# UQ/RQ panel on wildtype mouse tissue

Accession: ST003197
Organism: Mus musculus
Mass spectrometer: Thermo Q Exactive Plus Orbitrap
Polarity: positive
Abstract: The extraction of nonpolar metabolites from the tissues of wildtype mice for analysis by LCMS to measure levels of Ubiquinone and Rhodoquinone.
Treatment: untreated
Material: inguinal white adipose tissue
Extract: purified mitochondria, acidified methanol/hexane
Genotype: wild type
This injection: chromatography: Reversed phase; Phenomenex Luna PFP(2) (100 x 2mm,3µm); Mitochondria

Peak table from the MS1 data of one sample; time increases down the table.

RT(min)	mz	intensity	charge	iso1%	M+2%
5.92	854.740	3.5e4	-	-	-
5.92	649.434	3.4e4	-	-	-
5.92	814.636	3.4e4	-	-	-
5.92	630.621	3.2e4	-	-	-
5.92	931.687	3.2e4	-	-	-
5.92	631.554	2.8e4	-	-	-
5.92	827.729	2.6e4	-	-	-
5.92	660.670	2.5e4	1	55	-
5.92	836.582	2.0e4	-	-	-
5.92	767.522	1.8e4	-	-	-
5.92	675.446	1.6e4	-	-	-
5.92	648.423	1.5e4	-	-	-
5.92	705.507	1.5e4	-	-	-
5.92	633.452	1.5e4	-	-	-
5.92	797.535	1.4e4	-	-	-
5.92	687.414	1.4e4	1	40	-
5.92	703.532	1.3e4	-	-	-
5.92	698.542	1.3e4	-	-	-
5.92	743.434	1.3e4	-	-	-
5.93	774.585	1.9e4	-	-	-
5.93	881.770	1.8e4	-	-	-
5.93	670.418	1.3e4	-	-	-
5.94	656.527	1.7e4	-	-	-
5.94	796.545	1.6e4	-	-	-
5.95	792.720	5.9e4	1	48	-
5.95	797.667	3.6e4	-	-	-
5.95	749.543	1.4e4	-	-	-
5.95	724.513	1.3e4	-	-	-
5.95	687.547	1.3e4	-	-	-
5.96	874.783	3.5e4	-	-	-
5.96	792.578	2.6e4	-	-	-
5.96	908.669	2.4e4	-	-	-
5.96	815.643	1.4e4	-	-	-
5.97	960.681	5.1e4	1	89	47
5.97	934.656	4.5e4	-	-	-
5.97	788.608	2.5e4	1	59	-
5.97	753.505	2.2e4	-	-	-
5.97	633.634	1.8e4	-	-	-
5.98	853.738	5.5e4	-	-	-
5.98	909.687	5.4e4	-	-	-
5.98	813.628	4.6e4	-	-	-
5.98	600.476	3.2e4	-	-	-
5.98	759.513	1.5e4	-	-	-
5.98	811.569	1.5e4	-	-	-
5.98	622.434	1.4e4	-	-	-
5.99	779.151	5.3e4	1	64	68
5.99	613.614	4.0e4	-	-	-
5.99	616.466	3.7e4	-	-	-
5.99	669.419	3.4e4	-	-	-
5.99	938.725	2.9e4	-	-	-
5.99	886.723	2.7e4	-	-	-
5.99	713.440	2.5e4	-	-	-
5.99	605.416	2.5e4	-	-	-
5.99	793.590	2.3e4	-	-	-
5.99	881.637	2.1e4	-	-	-
5.99	666.464	1.9e4	-	-	-
5.99	700.556	1.8e4	-	-	-
5.99	655.381	1.8e4	-	-	-
5.99	612.504	1.7e4	-	-	-
5.99	837.587	1.6e4	-	-	-
5.99	764.563	1.3e4	-	-	-
6.00	907.656	4.6e4	-	-	-
6.00	931.667	2.6e4	-	-	-
6.00	842.679	2.2e4	-	-	-
6.00	747.534	1.6e4	-	-	-
6.00	857.674	1.6e4	-	-	-
6.00	790.589	1.5e4	-	-	-
6.00	693.467	1.5e4	-	-	-
6.00	685.202	1.5e4	-	-	-
6.01	700.560	1.9e4	-	-	-
6.01	760.454	1.8e4	-	-	-
6.01	751.533	1.7e4	-	-	-
6.01	962.694	1.6e4	-	-	-
6.01	806.761	1.5e4	-	-	-
6.02	792.589	3.0e4	-	-	-
6.02	952.838	2.8e4	-	-	-
6.02	852.716	2.0e4	-	-	-
6.02	611.622	1.8e4	-	-	-
6.02	987.703	1.7e4	-	-	-
6.03	645.503	2.0e4	-	-	-
6.03	888.764	2.0e4	-	-	-
6.03	659.509	1.7e4	-	-	-
6.03	711.414	1.7e4	1	59	-
6.03	721.500	1.6e4	-	-	-
6.04	836.745	3.2e4	-	-	-
6.04	862.757	2.9e4	1	60	-
6.04	957.734	1.3e4	-	-	-
6.05	908.796	2.8e4	-	-	-
6.05	792.746	1.4e4	-	-	-
6.07	940.751	4.7e4	-	-	-
6.07	914.733	4.2e4	-	-	-
6.07	930.731	3.5e4	-	-	-
6.07	946.854	2.9e4	1	72	-
6.07	751.525	2.2e4	-	-	-
6.07	972.732	2.2e4	-	-	-
6.07	967.683	1.9e4	-	-	-
6.07	810.709	1.4e4	-	-	-
6.07	785.593	1.3e4	-	-	-
6.08	792.598	3.0e4	-	-	-
6.08	946.708	2.5e4	-	-	-
6.08	820.764	1.9e4	-	-	-
6.09	985.691	3.6e4	1	88	67
6.09	710.507	2.8e4	-	-	-
6.09	881.652	2.6e4	-	-	-
6.09	720.725	2.5e4	-	-	-
6.09	619.435	1.6e4	-	-	-
6.09	811.713	1.5e4	-	-	-
6.09	633.458	1.3e4	-	-	-
6.09	691.500	1.2e4	-	-	-
6.10	771.639	4.1e4	1	64	-
6.10	894.702	3.6e4	-	-	-
6.10	850.682	2.9e4	-	-	-
6.10	835.571	2.4e4	-	-	-
6.10	656.523	2.0e4	1	54	-
6.10	611.615	1.9e4	-	-	-
6.10	721.505	1.6e4	-	-	-
6.10	820.786	1.3e4	-	-	-
6.10	790.767	1.3e4	-	-	-
6.10	715.585	1.3e4	-	-	-
6.10	789.608	1.3e4	-	-	-
6.11	979.767	3.7e4	1	82	-
6.11	642.504	2.8e4	-	-	-
6.11	894.819	2.6e4	-	-	-
6.11	725.681	2.0e4	-	-	-
6.11	638.650	1.8e4	-	-	-
6.12	974.824	4.6e4	-	-	-
6.12	975.811	3.2e4	1	59	-
6.12	720.731	2.0e4	-	-	-
6.12	981.796	1.6e4	-	-	-
6.12	878.732	1.5e4	-	-	-
6.13	930.742	3.2e4	-	-	-
6.13	995.740	2.5e4	-	-	-
6.13	996.762	1.7e4	-	-	-
6.13	848.808	1.7e4	-	-	-
6.13	819.596	1.4e4	-	-	-
6.14	621.434	4.1e4	-	-	-
6.14	714.588	3.7e4	1	51	-
6.14	883.691	3.1e4	-	-	-
6.14	710.513	2.9e4	-	-	-
6.14	862.776	1.8e4	-	-	-
6.14	665.587	1.7e4	-	-	-
6.14	687.420	1.7e4	-	-	-
6.14	605.529	1.5e4	-	-	-
6.14	721.725	1.3e4	-	-	-
6.14	763.552	1.3e4	-	-	-
6.14	776.761	1.3e4	-	-	-
6.15	853.661	4.7e4	-	-	-
6.15	854.683	3.3e4	-	-	-
6.15	904.720	2.5e4	-	-	-
6.15	887.807	2.3e4	-	-	-
6.15	742.622	2.3e4	-	-	-
6.15	751.540	1.9e4	-	-	-
6.15	807.736	1.7e4	1	69	-
6.15	790.759	1.7e4	-	-	-
6.15	797.543	1.3e4	-	-	-
6.16	837.699	4.7e4	1	68	-
6.16	811.698	2.1e4	-	-	-
6.16	608.561	1.5e4	-	-	-
6.16	642.596	1.3e4	-	-	-
6.16	836.772	1.3e4	-	-	-
6.18	806.733	2.8e4	-	-	-
6.18	684.571	2.3e4	-	-	-
6.19	612.557	4.1e4	-	-	-
6.20	626.577	2.5e4	-	-	-
6.20	952.825	2.4e4	-	-	-
6.20	916.705	1.8e4	-	-	-
6.20	793.589	1.8e4	-	-	-
6.20	608.567	1.7e4	-	-	-
6.20	792.760	1.4e4	-	-	-
6.21	636.592	5.8e4	-	-	-
6.21	732.726	1.6e4	1	50	-
6.21	743.626	1.3e4	-	-	-
6.22	669.430	2.5e4	-	-	-
6.22	732.543	2.0e4	-	-	-
6.22	942.733	1.6e4	-	-	-
6.22	728.588	1.6e4	-	-	-
6.22	727.581	1.5e4	-	-	-
6.22	822.756	1.4e4	-	-	-
6.23	939.754	3.4e4	-	-	-
6.23	692.617	2.6e4	1	48	-
6.23	976.835	2.2e4	-	-	-
6.23	772.627	1.3e4	-	-	-
6.23	932.845	1.3e4	-	-	-
6.24	835.581	2.1e4	-	-	-
6.24	959.695	1.7e4	-	-	-
6.24	819.590	1.5e4	-	-	-
6.24	978.856	1.4e4	-	-	-
6.24	633.449	1.3e4	-	-	-
6.24	811.565	1.3e4	-	-	-
6.24	717.548	1.3e4	-	-	-
6.26	936.707	1.8e4	-	-	-
6.26	609.604	1.3e4	-	-	-
6.27	655.609	2.0e4	-	-	-
6.28	913.721	2.9e4	-	-	-
6.28	988.711	1.3e4	-	-	-
6.29	961.695	4.6e4	1	85	-
6.29	914.759	1.6e4	-	-	-
6.30	871.736	3.4e4	-	-	-
6.30	648.469	1.4e4	-	-	-
6.30	633.453	1.4e4	-	-	-
